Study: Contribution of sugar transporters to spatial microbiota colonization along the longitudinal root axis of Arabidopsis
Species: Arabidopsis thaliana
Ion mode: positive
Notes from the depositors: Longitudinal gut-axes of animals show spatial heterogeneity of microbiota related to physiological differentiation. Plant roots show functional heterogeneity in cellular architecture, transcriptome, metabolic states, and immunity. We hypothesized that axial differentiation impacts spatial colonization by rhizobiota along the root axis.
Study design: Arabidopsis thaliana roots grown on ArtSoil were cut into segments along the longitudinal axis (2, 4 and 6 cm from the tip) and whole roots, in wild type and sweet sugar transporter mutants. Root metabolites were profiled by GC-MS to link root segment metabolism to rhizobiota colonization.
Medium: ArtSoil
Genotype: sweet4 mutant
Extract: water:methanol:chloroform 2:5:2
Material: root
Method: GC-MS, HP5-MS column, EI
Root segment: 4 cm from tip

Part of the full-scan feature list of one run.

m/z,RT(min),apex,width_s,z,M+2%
102.0,5.14,3.6e3,2,-,-
155.0,5.15,1.6e4,1,1,-
64.0,5.15,1.5e4,1,-,-
192.0,5.15,1.3e4,1,-,-
100.0,5.15,1.2e4,2,-,-
162.0,5.15,1.1e4,1,-,-
94.6,5.15,9.8e3,1,-,-
138.0,5.15,9.8e3,1,-,-
166.0,5.15,9.8e3,1,1,7
137.0,5.15,9.7e3,1,-,-
208.0,5.15,7.4e3,1,-,-
99.1,5.15,7.0e3,2,-,-
115.0,5.15,5.0e3,2,-,-
111.0,5.15,4.9e3,1,-,-
121.0,5.15,4.1e3,1,1,-
193.0,5.15,3.4e3,1,-,-
139.0,5.15,2.9e3,1,-,-
129.0,5.15,1.9e3,3,-,-
68.0,5.15,1.8e3,4,-,-
141.0,5.15,6.7e3,1,-,-
157.0,5.15,5.7e3,1,-,-
114.0,5.15,2.4e3,2,-,-
209.0,5.15,2.0e3,1,-,-
98.1,5.17,8.2e3,2,-,-
159.0,5.19,1.7e3,1,-,-
142.0,5.20,1.9e3,2,-,-
221.0,5.21,2.1e3,2,-,-
173.0,5.25,3.7e3,1,1,-
191.0,5.26,1.5e4,1,1,12
117.0,5.27,1.2e4,2,-,-
133.0,5.27,1.1e4,2,-,-
85.1,5.29,1.4e4,2,-,-
204.0,5.32,4.6e3,1,-,-
189.0,5.32,2.6e3,1,-,-
129.0,5.32,1.8e3,2,-,-
159.1,5.32,9.6e3,1,1,7
144.9,5.33,1.8e3,2,-,-
140.0,5.33,1.4e4,1,1,-
60.1,5.33,8.9e3,2,-,-
120.0,5.33,1.2e4,1,-,-
92.0,5.33,2.7e3,2,-,-
116.0,5.33,2.6e3,2,-,-
198.0,5.33,2.1e3,1,-,-
220.0,5.34,1.9e3,1,-,-
119.0,5.37,1.6e4,1,-,-
104.0,5.37,1.4e4,2,-,-
177.1,5.37,1.3e4,1,1,7
216.0,5.37,1.3e4,1,1,6
123.0,5.37,1.2e4,1,-,-
125.0,5.37,1.1e4,1,-,-
156.0,5.37,1.0e4,1,-,-
137.0,5.37,9.7e3,1,1,4
96.0,5.37,8.0e3,1,-,-
117.0,5.37,7.5e3,3,-,-
105.0,5.37,7.3e3,2,-,-
61.0,5.37,7.3e3,2,-,-
87.0,5.37,6.4e3,2,-,-
120.0,5.37,5.5e3,2,-,-
124.0,5.37,5.5e3,1,-,-
111.0,5.37,3.6e3,2,-,-
181.0,5.37,3.3e3,1,-,-
231.0,5.37,5.9e3,1,1,6
102.0,5.37,3.4e3,2,-,-
83.0,5.37,2.8e3,2,-,-
121.0,5.37,2.5e3,1,-,-
228.0,5.38,1.8e3,1,1,-
101.0,5.39,4.4e3,8,-,-
115.0,5.39,4.0e3,4,-,-
133.0,5.39,1.3e4,3,-,-
66.9,5.39,3.5e3,3,-,-
150.0,5.39,3.4e3,3,-,-
250.9,5.40,2.0e3,2,1,24
248.9,5.41,5.2e3,1,-,-
177.0,5.41,2.0e3,1,-,-
265.0,5.41,1.0e4,1,1,17
207.0,5.41,9.9e3,2,1,11
205.0,5.41,9.0e3,1,-,-
175.0,5.41,6.4e3,1,-,-
159.1,5.41,5.1e3,2,-,-
189.0,5.41,4.7e3,1,-,-
206.0,5.41,2.4e3,1,-,-
262.1,5.41,5.7e3,1,-,-
140.0,5.41,2.6e3,1,-,-
174.0,5.41,1.7e3,2,-,-
160.0,5.42,8.5e3,1,1,8
146.1,5.43,6.5e3,3,-,-
93.0,5.45,8.7e3,1,1,-
61.0,5.45,8.2e3,1,-,-
198.0,5.45,2.4e3,2,-,-
132.0,5.47,1.6e4,2,-,-
89.0,5.47,4.6e3,2,-,-
144.0,5.48,2.7e3,8,-,-
146.1,5.48,5.7e3,8,-,-
121.0,5.50,3.6e3,1,1,-
84.1,5.52,1.4e4,2,-,-
142.1,5.52,1.0e4,1,-,-
98.1,5.52,8.8e3,1,-,-
112.1,5.52,3.7e3,2,-,-
83.0,5.52,2.9e3,5,-,-
99.1,5.52,9.9e3,1,-,-
